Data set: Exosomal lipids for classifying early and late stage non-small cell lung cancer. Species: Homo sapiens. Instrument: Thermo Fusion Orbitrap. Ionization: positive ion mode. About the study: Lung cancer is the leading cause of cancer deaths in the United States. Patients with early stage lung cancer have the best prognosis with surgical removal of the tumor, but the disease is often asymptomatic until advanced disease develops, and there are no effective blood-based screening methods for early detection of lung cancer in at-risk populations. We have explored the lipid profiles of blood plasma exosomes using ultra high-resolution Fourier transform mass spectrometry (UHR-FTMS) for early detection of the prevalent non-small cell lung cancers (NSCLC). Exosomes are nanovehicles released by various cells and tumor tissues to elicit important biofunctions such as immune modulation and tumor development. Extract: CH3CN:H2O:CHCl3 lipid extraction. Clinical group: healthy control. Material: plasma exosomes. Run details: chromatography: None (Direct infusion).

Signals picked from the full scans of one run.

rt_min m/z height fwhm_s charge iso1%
4.79 616.816 3.2e4 49 - -
4.79 392.288 3.1e4 135 - -
4.79 566.463 2.8e4 43 - -
4.88 838.838 1.6e5 184 - -
4.88 676.864 8.5e4 32 - -
4.88 651.866 7.9e4 199 - -
4.88 669.180 5.0e4 227 - -
4.88 600.882 5.0e4 195 - -
4.88 718.838 3.6e4 49 - -
4.88 568.893 3.1e4 27 - -
4.88 734.823 2.7e4 27 - -
4.97 634.876 5.9e5 205 1 11
4.97 760.822 1.3e5 97 - -
4.97 504.858 1.2e5 140 - -
4.97 703.867 5.9e4 243 - -
4.97 744.852 4.7e4 189 - -
4.97 776.807 4.3e4 183 - -
4.97 204.093 4.0e4 254 - -
4.97 787.841 3.6e4 146 - -
4.97 709.825 3.6e4 135 - -
4.97 765.837 3.2e4 151 - -
4.97 460.924 3.0e4 32 - -
5.06 666.836 3.7e4 151 - -
5.06 372.105 3.7e4 135 - -
5.15 682.640 3.8e4 195 - -
5.15 993.743 3.5e4 238 - -
5.15 533.457 3.3e4 38 - -
5.15 803.559 2.8e4 43 - -
5.15 442.301 2.6e4 65 - -
5.24 317.215 4.0e4 178 - -
5.24 356.069 3.8e4 221 - -
5.24 528.912 3.7e4 75 - -
5.51 220.182 4.4e4 210 - -
5.51 1215.469 3.3e4 48 - -
5.51 979.764 2.9e4 43 - -
5.51 214.180 2.7e4 119 - -
5.60 404.915 5.3e4 140 - -
5.60 687.421 3.3e4 38 - -
5.69 582.416 4.2e4 43 - -
5.78 238.144 2.9e4 97 - -
5.86 1216.750 4.6e4 156 - -
5.86 399.246 3.3e4 48 - -
5.86 444.405 2.8e4 102 - -
5.95 650.850 6.6e4 81 - -
5.95 750.793 2.8e4 43 - -
6.04 424.282 9.4e4 167 - -
6.04 353.209 8.8e4 108 - -
6.04 349.178 6.4e4 124 - -
6.04 211.096 3.7e4 199 - -
6.04 458.322 3.6e4 70 - -
6.04 879.530 3.5e4 199 - -
6.04 574.380 3.1e4 59 - -
6.04 964.781 3.0e4 54 - -
6.04 490.286 3.0e4 65 - -
6.04 693.410 2.9e4 32 - -
6.04 213.149 2.8e4 43 - -
6.04 257.138 2.7e4 32 - -
6.13 242.925 7.2e4 140 - -
6.13 514.875 7.1e4 65 - -
6.13 718.837 5.5e4 70 - -
6.13 596.899 4.4e4 119 - -
6.13 378.900 4.2e4 151 - -
6.13 241.107 3.8e4 59 - -
6.13 465.143 3.7e4 237 - -
6.13 784.578 3.4e4 48 - -
6.13 714.536 3.3e4 102 - -
6.22 696.607 2.0e5 221 1 49
6.22 446.888 9.1e4 151 - -
6.22 582.863 8.3e4 75 - -
6.22 573.161 6.0e4 356 - -
6.22 537.169 4.3e4 275 - -
6.22 217.107 4.0e4 140 - -
6.22 1000.788 3.9e4 75 - -
6.22 545.456 3.3e4 54 - -
6.22 414.321 3.2e4 200 - -
6.22 372.347 2.9e4 38 - -
6.31 701.410 4.6e5 145 1 42
6.31 376.298 2.3e5 205 1 23
6.31 599.444 1.7e5 108 1 41
6.31 822.482 1.6e5 259 1 52
6.31 291.136 6.0e4 156 - -
6.31 570.437 4.9e4 226 - -
6.31 850.728 4.4e4 145 - -
6.31 683.490 3.9e4 140 - -
6.31 697.529 3.4e4 81 - -
6.31 605.585 3.3e4 248 - -
6.31 300.253 3.2e4 38 - -
6.31 233.154 3.0e4 75 - -
6.31 599.390 3.0e4 65 - -
6.40 291.195 9.0e4 119 - -
6.40 342.212 4.4e4 178 - -
6.40 313.201 3.8e4 119 - -
6.40 251.185 2.9e4 70 - -
6.49 450.379 4.0e4 162 - -
6.49 1058.919 3.7e4 59 - -
6.49 530.354 2.9e4 43 - -
6.49 369.199 2.8e4 48 - -
6.67 1215.184 4.4e4 48 - -
6.67 372.105 3.6e4 108 - -
6.67 186.149 3.4e4 145 - -
